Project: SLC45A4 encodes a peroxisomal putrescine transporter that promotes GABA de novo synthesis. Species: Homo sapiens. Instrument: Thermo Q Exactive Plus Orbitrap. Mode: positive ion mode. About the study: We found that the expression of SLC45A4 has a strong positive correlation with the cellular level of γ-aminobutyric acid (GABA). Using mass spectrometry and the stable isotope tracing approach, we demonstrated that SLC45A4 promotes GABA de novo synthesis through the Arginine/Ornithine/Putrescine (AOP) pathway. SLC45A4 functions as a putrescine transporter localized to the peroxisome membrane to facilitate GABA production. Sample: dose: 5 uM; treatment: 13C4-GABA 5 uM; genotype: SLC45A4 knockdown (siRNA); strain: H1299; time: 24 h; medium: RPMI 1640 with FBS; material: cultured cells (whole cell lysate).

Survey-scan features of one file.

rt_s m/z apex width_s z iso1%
361 147.121 3.4e4 7 - -
361 397.161 4.9e4 4 - -
361 392.049 4.9e4 9 - -
361 231.607 4.8e4 4 - -
361 410.140 4.2e4 5 - -
361 114.066 4.0e4 13 - -
361 295.077 3.8e4 4 - -
361 318.079 3.8e4 5 - -
361 309.168 3.6e4 3 - -
361 483.218 3.6e4 3 - -
361 80.050 3.4e4 6 - -
361 300.201 3.3e4 3 - -
362 211.012 1.4e5 10 - -
362 336.103 1.3e5 6 - -
362 374.105 1.1e5 9 - -
362 425.208 8.4e4 5 - -
362 328.645 8.3e4 4 - -
362 270.639 6.4e4 5 - -
362 436.193 4.9e4 3 - -
362 98.060 4.4e4 4 - -
362 182.165 3.4e4 4 - -
362 89.108 8.5e4 12 - -
362 309.671 6.8e4 4 - -
362 116.032 5.4e4 5 - -
362 320.656 4.8e4 4 - -
362 328.142 4.7e4 3 - -
362 233.621 4.4e4 2 - -
362 185.049 4.3e4 3 - -
362 384.206 3.6e4 5 - -
362 101.060 3.4e4 6 - -
362 390.070 1.8e5 8 - -
362 123.085 9.0e4 11 - -
362 113.108 9.0e4 241 - -
362 298.107 8.0e4 7 - -
362 116.111 5.6e4 4 - -
362 452.070 4.8e4 5 - -
362 389.064 3.4e4 7 - -
362 232.081 3.4e4 4 - -
363 278.122 9.6e4 8 - -
363 450.091 8.1e4 9 - -
363 469.252 5.1e4 3 - -
363 189.087 4.4e4 3 - -
363 147.112 3.8e4 7 - -
363 424.202 3.2e4 4 - -
363 484.224 1.5e5 6 - -
363 211.161 8.1e4 8 - -
363 141.065 5.2e4 10 - -
363 294.106 4.3e4 7 - -
363 296.095 4.3e4 7 - -
363 102.034 4.2e4 9 - -
363 279.059 4.1e4 2 - -
363 252.144 3.4e4 4 - -
363 228.062 3.3e4 2 - -
363 165.112 3.3e4 2 - -
363 215.223 3.6e4 3 - -
363 223.096 3.4e4 2 - -
364 351.117 6.6e4 8 - -
364 195.152 6.6e4 3 - -
364 173.053 8.0e4 4 - -
364 488.045 5.3e4 2 - -
364 184.133 3.3e4 3 - -
364 472.071 6.0e4 6 - -
364 329.052 5.3e4 4 - -
364 248.149 3.3e4 2 - -
365 314.082 1.4e5 12 - -
365 234.088 8.6e4 4 - -
365 393.054 5.6e4 3 - -
365 266.018 5.0e4 6 - -
365 231.083 1.5e5 4 - -
365 200.971 3.7e4 3 - -
365 250.040 3.1e4 3 - -
365 390.079 2.4e5 6 - -
365 204.226 1.0e5 31 - -
365 389.073 4.0e4 5 - -
365 293.020 3.9e4 3 - -
365 312.015 3.4e4 3 - -
366 176.008 4.2e4 4 - -
366 349.971 3.8e4 4 - -
366 298.948 4.0e4 3 - -
366 428.035 8.8e4 16 - -
367 216.867 4.4e4 5 - -
367 454.915 3.2e4 1 - -
367 184.073 7.3e4 11 - -
367 488.057 7.0e4 16 - -
367 180.975 4.5e4 20 - -
367 193.980 9.5e4 6 - -
367 122.071 6.5e4 12 - -
367 233.097 5.3e4 15 - -
367 632.893 3.4e4 17 - -
368 191.050 9.3e4 15 - -
368 197.955 7.7e4 22 - -
368 298.813 3.9e4 3 - -
368 316.227 3.2e4 4 - -
368 222.000 2.0e5 15 - -
368 249.052 1.4e5 11 - -
368 322.141 6.9e4 11 - -
368 430.243 5.0e4 13 - -
368 321.130 4.1e4 11 - -
368 351.898 4.0e4 11 - -
368 217.047 3.8e4 3 - -
368 538.763 3.8e4 5 - -
368 212.015 6.3e4 5 - -
368 612.817 5.7e4 9 - -
368 217.083 5.0e4 15 - -
368 586.783 4.3e4 5 - -
368 390.830 3.6e4 3 - -
369 274.909 1.3e5 8 - -
369 636.718 7.0e4 8 - -
369 331.151 6.9e4 13 - -
369 318.118 5.9e4 10 - -
369 425.285 5.8e4 7 - -
369 273.109 5.1e4 14 - -
369 314.844 3.8e4 2 - -
369 335.876 3.5e4 4 - -
369 223.963 3.3e4 5 - -
369 438.806 3.1e4 1 - -
369 156.042 2.2e5 9 - -
369 289.959 1.3e5 5 - -
369 266.151 1.2e5 10 - -
369 378.890 1.2e5 7 - -
369 192.906 1.0e5 6 - -
369 632.759 8.6e4 4 - -
369 298.000 7.4e4 5 - -
369 204.927 6.3e4 8 - -
369 476.867 5.9e4 7 - -
369 166.950 5.0e4 7 - -
369 457.270 4.3e4 10 - -
369 205.047 4.1e4 28 - -
369 383.107 4.1e4 3 - -
369 231.062 3.4e4 6 - -
369 492.880 2.0e5 8 - -
369 336.870 1.8e5 5 - -
369 257.192 1.4e5 7 2 29
369 313.899 1.4e5 13 - -
369 436.808 9.6e4 7 - -
369 280.913 9.6e4 12 - -
369 338.849 7.4e4 6 - -
369 190.055 7.3e4 16 - -
369 234.082 6.7e4 13 - -
369 475.907 6.6e4 7 - -
369 140.942 6.5e4 7 - -
369 192.966 5.8e4 8 - -
369 634.739 4.9e4 7 - -
369 574.880 4.3e4 6 - -
369 348.156 3.9e4 9 - -
369 171.973 3.3e4 4 - -
370 180.871 2.1e5 9 - -
370 336.889 1.8e5 5 - -
370 470.806 1.3e5 5 - -
370 298.922 1.1e5 12 - -
370 572.882 1.0e5 7 - -
370 112.896 1.0e5 15 - -
370 497.154 9.6e4 9 - -
370 472.784 8.9e4 5 - -
370 302.904 8.0e4 6 - -
370 237.891 6.8e4 8 - -
370 538.743 6.8e4 11 - -
370 410.878 6.7e4 7 - -
370 340.829 6.6e4 12 - -
370 241.971 6.5e4 18 - -
370 241.083 6.2e4 12 - -
370 119.925 5.3e4 7 - -
370 304.862 5.3e4 6 - -
370 532.824 5.3e4 4 - -
370 686.835 4.9e4 4 - -
370 206.006 4.7e4 6 - -
370 416.895 4.2e4 3 - -
370 474.782 3.7e4 4 - -
370 450.870 3.5e4 3 - -
370 387.936 3.3e4 2 - -
370 570.754 3.2e4 5 - -
370 279.952 2.5e5 13 - -
370 374.826 2.4e5 5 - -
370 588.859 1.8e5 6 - -
370 432.850 1.3e5 4 - -
370 276.867 1.2e5 6 - -
370 354.950 1.1e5 10 - -
370 414.896 1.1e5 6 - -
370 332.065 1.0e5 7 - -
370 316.785 9.9e4 9 - -
370 401.174 9.8e4 12 - -
370 534.784 9.3e4 5 - -
370 416.853 9.0e4 4 - -
370 356.855 6.8e4 7 - -
370 472.803 5.1e4 5 - -
370 478.741 4.8e4 10 - -
370 626.823 4.7e4 3 - -
370 494.877 4.4e4 5 - -
370 172.979 4.3e4 6 - -
370 360.812 4.3e4 6 - -
370 536.784 4.2e4 5 - -
370 287.089 3.7e4 9 - -
370 379.130 3.6e4 5 - -
370 234.088 3.5e4 3 - -
370 576.699 3.4e4 9 - -
370 486.837 3.4e4 2 - -
370 254.072 3.3e4 2 - -
370 314.787 2.3e5 11 - -
370 269.039 1.9e5 6 - -
370 528.847 1.9e5 4 - -
